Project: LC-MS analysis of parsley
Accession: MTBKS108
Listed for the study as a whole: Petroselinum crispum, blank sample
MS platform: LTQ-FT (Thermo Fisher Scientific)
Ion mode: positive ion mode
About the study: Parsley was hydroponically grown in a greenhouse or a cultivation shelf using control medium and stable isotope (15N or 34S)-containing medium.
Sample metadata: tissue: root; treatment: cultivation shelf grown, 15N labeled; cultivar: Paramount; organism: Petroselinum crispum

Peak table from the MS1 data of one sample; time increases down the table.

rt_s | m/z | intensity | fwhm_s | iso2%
5224 | 284.2009 | 3.2e5 | 11 | -
5224 | 552.8846 | 2.3e5 | 12 | -
5224 | 843.0971 | 1.9e5 | 24 | -
5224 | 959.6819 | 1.8e5 | 27 | -
5224 | 561.1970 | 1.8e5 | 27 | -
5224 | 992.6943 | 1.6e5 | 20 | -
5224 | 675.7494 | 1.6e5 | 26 | -
5224 | 882.5831 | 1.6e5 | 17 | -
5224 | 563.8331 | 1.5e5 | 26 | -
5224 | 520.7134 | 1.4e5 | 26 | -
5224 | 518.4642 | 1.3e5 | 24 | -
5224 | 1004.7145 | 1.2e5 | 16 | 46
5225 | 768.5348 | 3.2e6 | 23 | 12
5225 | 969.6761 | 3.0e6 | 20 | 24
5225 | 745.5193 | 2.1e6 | 24 | 14
5225 | 544.3787 | 1.5e6 | 27 | 6
5225 | 786.5461 | 1.3e6 | 23 | 18
5225 | 526.3682 | 1.1e6 | 26 | -
5225 | 841.5568 | 8.2e5 | 20 | 19
5225 | 503.3522 | 7.9e5 | 27 | -
5225 | 600.3921 | 7.8e5 | 24 | 5
5225 | 467.3309 | 6.2e5 | 26 | -
5225 | 1010.7038 | 5.2e5 | 22 | 34
5225 | 1211.8454 | 4.9e5 | 17 | 45
5225 | 859.5675 | 3.1e5 | 22 | -
5225 | 517.7187 | 2.7e5 | 27 | -
5225 | 573.3730 | 2.6e5 | 22 | -
5225 | 964.8249 | 2.5e5 | 27 | -
5225 | 1022.7253 | 2.5e5 | 19 | 34
5225 | 962.2465 | 2.4e5 | 27 | -
5225 | 562.9516 | 2.4e5 | 27 | -
5225 | 508.3578 | 2.3e5 | 24 | -
5225 | 244.0603 | 2.2e5 | 19 | -
5225 | 673.2225 | 2.1e5 | 26 | -
5225 | 519.2118 | 2.0e5 | 26 | -
5225 | 755.4316 | 1.9e5 | 15 | 17
5225 | 567.3949 | 1.8e5 | 20 | -
5225 | 618.4028 | 1.8e5 | 23 | -
5225 | 543.3626 | 1.5e5 | 24 | -
5225 | 485.3318 | 1.5e5 | 24 | -
5225 | 1083.7252 | 1.4e5 | 15 | 36
5225 | 562.0729 | 1.4e5 | 26 | -
5225 | 677.0198 | 1.4e5 | 29 | -
5225 | 429.3153 | 1.3e5 | 23 | -
5226 | 727.5068 | 9.8e6 | 23 | 11
5226 | 671.4829 | 8.3e5 | 24 | 12
5226 | 581.3784 | 4.6e5 | 23 | 12
5226 | 712.5098 | 3.2e5 | 22 | -
5226 | 614.3016 | 3.0e5 | 8 | -
5226 | 823.5463 | 2.8e5 | 20 | -
5226 | 552.8750 | 2.7e5 | 15 | -
5226 | 762.5466 | 2.6e5 | 19 | -
5226 | 691.0857 | 2.6e5 | 7 | -
5226 | 244.0606 | 2.1e5 | 19 | -
5226 | 1120.6149 | 2.0e5 | 24 | -
5226 | 1229.8549 | 2.0e5 | 19 | 37
5226 | 689.4938 | 1.8e5 | 22 | -
5226 | 1124.1128 | 1.8e5 | 26 | -
5226 | 747.0910 | 1.7e5 | 26 | -
5226 | 967.4170 | 1.7e5 | 27 | -
5226 | 1127.6333 | 1.7e5 | 24 | -
5226 | 560.3237 | 1.6e5 | 26 | -
5226 | 789.8106 | 1.6e5 | 15 | -
5226 | 502.6154 | 1.5e5 | 13 | -
5226 | 815.5408 | 1.5e5 | 22 | -
5226 | 1122.3610 | 1.3e5 | 26 | -
5226 | 1125.8702 | 1.2e5 | 24 | -
5228 | 485.3412 | 3.0e6 | 26 | -
5228 | 913.6517 | 3.8e5 | 22 | 29
5228 | 640.4157 | 3.5e5 | 24 | -
5228 | 730.5194 | 2.9e5 | 23 | -
5228 | 711.5057 | 2.8e5 | 24 | -
5228 | 750.2040 | 1.7e5 | 27 | -
5228 | 470.3420 | 1.7e5 | 11 | -
5228 | 398.2480 | 1.6e5 | 20 | -
5228 | 931.6615 | 1.3e5 | 22 | 49
5229 | 599.3884 | 1.7e6 | 24 | -
5229 | 617.3993 | 4.4e5 | 23 | -
5229 | 1028.7151 | 3.7e5 | 20 | 24
5229 | 653.4721 | 3.0e5 | 24 | -
5229 | 504.3556 | 2.9e5 | 26 | -
5229 | 614.3120 | 2.8e5 | 16 | -
5229 | 691.0961 | 2.4e5 | 15 | -
5229 | 502.6246 | 1.6e5 | 12 | -
5229 | 745.4916 | 1.2e5 | 23 | -
5230 | 789.8275 | 1.5e5 | 19 | -
5230 | 797.6278 | 1.4e5 | 29 | -
5232 | 856.6651 | 1.3e5 | 33 | -
5232 | 804.5571 | 1.3e5 | 23 | -
5233 | 552.8884 | 1.6e5 | 9 | -
5235 | 614.3340 | 1.2e5 | 8 | -
5235 | 691.1186 | 1.2e5 | 11 | -
5237 | 396.2381 | 1.9e5 | 18 | -
5239 | 379.2115 | 1.9e5 | 18 | -
5240 | 621.3786 | 1.3e5 | 16 | -
5240 | 401.1934 | 1.3e5 | 15 | -
5250 | 433.2218 | 2.0e5 | 22 | -
5278 | 419.2060 | 7.5e5 | 22 | 2
5278 | 436.2328 | 2.3e5 | 27 | 3
5278 | 854.4325 | 2.0e5 | 22 | 14
